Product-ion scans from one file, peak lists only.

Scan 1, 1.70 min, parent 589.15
73.98 : 13
75.25 : 11
77.83 : 13
90.25 : 12
111.34 : 10
143.03 : 12
150.04 : 12
214.80 : 100
237.34 : 10
263.80 : 11
271.39 : 10
303.88 : 10
304.25 : 16
337.05 : 41
439.10 : 44
457.11 : 52
469.10 : 13
553.13 : 14
571.14 : 48
589.15 : 94

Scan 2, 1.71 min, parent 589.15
50.59 : 71
220.01 : 96
240.34 : 64
265.77 : 63
347.60 : 70
366.39 : 69
373.08 : 100
376.01 : 65

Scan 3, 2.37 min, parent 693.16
51.95 : 21
54.47 : 20
56.73 : 17
58.69 : 17
61.80 : 21
71.47 : 18
85.63 : 20
91.31 : 17
128.40 : 21
218.99 : 19
220.00 : 26
247.74 : 19
289.95 : 21
304.27 : 21
328.15 : 22
341.67 : 21
353.03 : 100
627.22 : 22
665.83 : 20

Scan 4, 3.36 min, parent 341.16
59.96 : 49
77.07 : 47
81.27 : 45
83.49 : 60
89.90 : 55
112.57 : 48
173.86 : 48
220.00 : 100
280.78 : 59
341.16 : 57

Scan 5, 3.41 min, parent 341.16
70.97 : 54
87.59 : 52
117.37 : 68
145.87 : 60
146.28 : 76
172.94 : 59
220.00 : 100
335.18 : 68

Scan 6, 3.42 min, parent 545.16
53.50 : 20
84.08 : 19
93.07 : 22
110.77 : 22
117.03 : 24
131.05 : 100
132.19 : 19
145.03 : 49
172.25 : 23
180.78 : 21
220.00 : 32
361.87 : 21

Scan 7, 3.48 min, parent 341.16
57.28 : 83
58.48 : 81
96.14 : 100
147.37 : 86
158.21 : 86
296.57 : 98

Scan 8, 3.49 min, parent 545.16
53.78 : 56
55.10 : 62
64.70 : 59
80.48 : 71
86.80 : 61
90.38 : 58
109.71 : 69
133.32 : 61
155.53 : 73
220.01 : 100
276.96 : 72
351.10 : 78
488.94 : 81

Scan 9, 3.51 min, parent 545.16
69.27 : 6
140.67 : 7
189.05 : 12
198.13 : 7
214.99 : 58
238.60 : 7
252.19 : 7
304.26 : 10
307.12 : 35
351.10 : 100
410.73 : 8

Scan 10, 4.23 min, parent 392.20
54.52 : 6
92.66 : 6
92.93 : 6
95.88 : 6
118.15 : 5
152.03 : 25
170.04 : 45
210.40 : 8
210.44 : 6
216.03 : 26
216.06 : 10
263.02 : 6
263.16 : 9
288.18 : 10
304.25 : 8
306.19 : 24
330.19 : 23
374.19 : 100
392.20 : 24

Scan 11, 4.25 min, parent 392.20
50.97 : 10
123.18 : 11
152.03 : 24
153.65 : 11
161.88 : 10
170.04 : 17
216.05 : 50
288.18 : 20
304.27 : 15
306.19 : 22
313.40 : 12
330.19 : 23
374.19 : 100
392.20 : 17

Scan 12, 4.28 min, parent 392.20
64.74 : 14
72.74 : 14
73.57 : 17
89.79 : 15
103.27 : 18
170.04 : 23
204.19 : 17
216.05 : 100
304.24 : 20
306.19 : 18
374.19 : 76
392.20 : 23

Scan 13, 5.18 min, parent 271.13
96.14 : 62
97.38 : 51
220.00 : 100

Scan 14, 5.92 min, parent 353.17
55.05 : 81
67.02 : 88
116.00 : 86
128.26 : 84
219.99 : 89
286.66 : 82
306.54 : 100
332.14 : 96

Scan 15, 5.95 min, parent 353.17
121.03 : 4
186.07 : 57
353.17 : 100

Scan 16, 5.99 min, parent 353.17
50.79 : 8
102.56 : 9
115.71 : 10
125.29 : 8
170.78 : 8
186.07 : 43
193.30 : 9
199.30 : 8
216.46 : 55
289.17 : 11
345.77 : 10
353.17 : 100

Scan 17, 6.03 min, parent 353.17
112.56 : 73
220.00 : 100

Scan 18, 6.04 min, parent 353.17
73.94 : 12
130.23 : 13
136.97 : 13
142.55 : 16
186.07 : 69
220.00 : 16
236.88 : 11
353.17 : 100

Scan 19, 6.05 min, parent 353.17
71.74 : 8
95.39 : 9
107.81 : 7
151.98 : 7
185.75 : 9
186.06 : 61
216.47 : 26
353.17 : 100
